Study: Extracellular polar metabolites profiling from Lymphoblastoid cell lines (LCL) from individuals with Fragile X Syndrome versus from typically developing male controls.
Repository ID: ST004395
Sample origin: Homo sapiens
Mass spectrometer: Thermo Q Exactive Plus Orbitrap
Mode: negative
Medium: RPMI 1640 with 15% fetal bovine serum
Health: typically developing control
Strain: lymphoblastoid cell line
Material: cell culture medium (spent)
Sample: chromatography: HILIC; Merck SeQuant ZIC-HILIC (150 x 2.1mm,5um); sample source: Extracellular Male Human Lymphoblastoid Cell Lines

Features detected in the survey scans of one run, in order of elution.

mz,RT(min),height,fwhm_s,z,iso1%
280.980,8.23,1.2e5,16,-,-
496.168,8.23,1.2e5,10,1,47
227.104,8.23,1.2e5,18,-,-
110.071,8.23,1.0e5,20,-,-
248.582,8.23,8.5e4,4,-,-
350.048,8.23,8.0e4,13,-,-
447.007,8.23,7.6e4,13,-,-
390.037,8.23,6.7e4,13,-,-
231.006,8.23,6.3e4,6,-,-
649.216,8.23,5.9e4,18,-,-
230.992,8.23,5.5e4,4,-,-
399.095,8.23,5.3e4,8,-,-
627.221,8.23,5.8e4,18,1,32
407.040,8.23,5.4e4,13,1,26
571.150,8.23,5.4e4,10,-,-
276.987,8.25,3.6e5,33,-,-
314.117,8.25,2.8e5,18,1,16
115.002,8.25,1.8e5,23,-,-
286.060,8.25,1.8e5,7,-,-
453.005,8.25,1.4e5,11,1,15
451.004,8.25,1.0e5,11,-,-
128.047,8.25,9.8e4,8,-,-
358.047,8.25,9.7e4,14,-,-
403.102,8.25,9.4e4,10,-,-
450.006,8.25,8.5e4,13,-,-
203.020,8.25,8.4e4,21,-,-
115.028,8.25,7.4e4,6,-,-
503.119,8.25,5.8e4,8,1,38
259.057,8.26,1.3e5,9,-,-
452.006,8.26,7.4e4,10,-,-
460.110,8.26,5.0e4,14,-,-
458.126,8.28,4.7e5,7,1,16
79.956,8.28,3.9e5,16,-,-
99.044,8.28,3.6e5,25,-,-
193.035,8.28,3.1e5,16,-,-
332.115,8.28,2.2e5,11,-,-
495.115,8.28,2.1e5,12,1,35
135.044,8.28,2.0e5,44,-,-
257.078,8.28,1.8e5,11,1,7
494.168,8.28,1.4e5,11,-,-
269.212,8.28,8.6e4,20,-,-
191.056,8.28,8.1e4,7,-,-
228.099,8.28,7.5e4,8,-,-
502.121,8.28,6.9e4,16,-,-
262.972,8.28,5.9e4,4,-,-
664.172,8.28,5.4e4,4,-,-
230.114,8.28,5.3e4,7,-,-
628.161,8.28,5.0e4,4,-,-
261.223,8.28,4.8e4,4,-,-
383.028,8.28,4.7e4,8,-,-
642.112,8.28,4.7e4,4,-,-
356.051,8.28,2.1e5,14,-,-
242.960,8.28,2.0e5,14,-,-
607.228,8.28,7.1e4,14,1,29
449.005,8.28,4.9e4,11,-,-
84.044,8.30,4.5e5,14,-,-
95.979,8.30,4.4e5,83,-,-
124.050,8.30,4.2e5,24,-,-
81.044,8.30,3.8e5,277,-,-
101.932,8.30,3.6e5,10,-,-
311.110,8.30,3.1e5,11,-,-
347.051,8.30,3.1e5,11,-,-
110.035,8.30,2.7e5,31,-,-
137.034,8.30,2.6e5,33,-,-
315.101,8.30,2.4e5,14,-,-
128.029,8.30,2.4e5,10,-,-
291.131,8.30,2.1e5,9,-,-
122.024,8.30,1.8e5,20,-,-
173.056,8.30,1.8e5,6,-,-
432.129,8.30,1.3e5,10,-,-
126.055,8.30,1.1e5,17,-,-
230.104,8.30,9.8e4,17,-,-
457.130,8.30,9.7e4,10,-,-
96.984,8.30,9.2e4,47,-,-
229.083,8.30,8.9e4,8,-,-
381.085,8.30,8.4e4,14,-,-
239.105,8.30,8.3e4,4,-,-
242.104,8.30,8.1e4,13,-,-
243.100,8.30,8.0e4,7,-,-
348.048,8.30,7.9e4,14,-,-
253.083,8.30,7.2e4,14,-,-
230.067,8.30,6.2e4,15,-,-
267.100,8.30,6.0e4,4,-,-
269.116,8.30,5.6e4,6,-,-
288.109,8.30,5.6e4,8,-,-
365.136,8.30,5.0e4,14,-,-
271.094,8.30,4.9e4,17,-,-
663.167,8.30,4.8e4,16,-,-
200.056,8.32,2.7e5,27,-,-
494.118,8.32,2.5e5,14,-,-
126.018,8.32,2.3e5,17,-,-
481.164,8.32,2.3e5,18,-,-
183.986,8.32,2.0e5,17,-,-
187.097,8.32,1.8e5,14,-,-
97.057,8.32,1.4e5,18,-,-
349.046,8.32,1.3e5,10,-,-
99.948,8.32,1.3e5,14,-,-
218.992,8.32,1.2e5,10,-,-
661.172,8.32,1.0e5,16,-,-
349.095,8.32,8.2e4,8,-,-
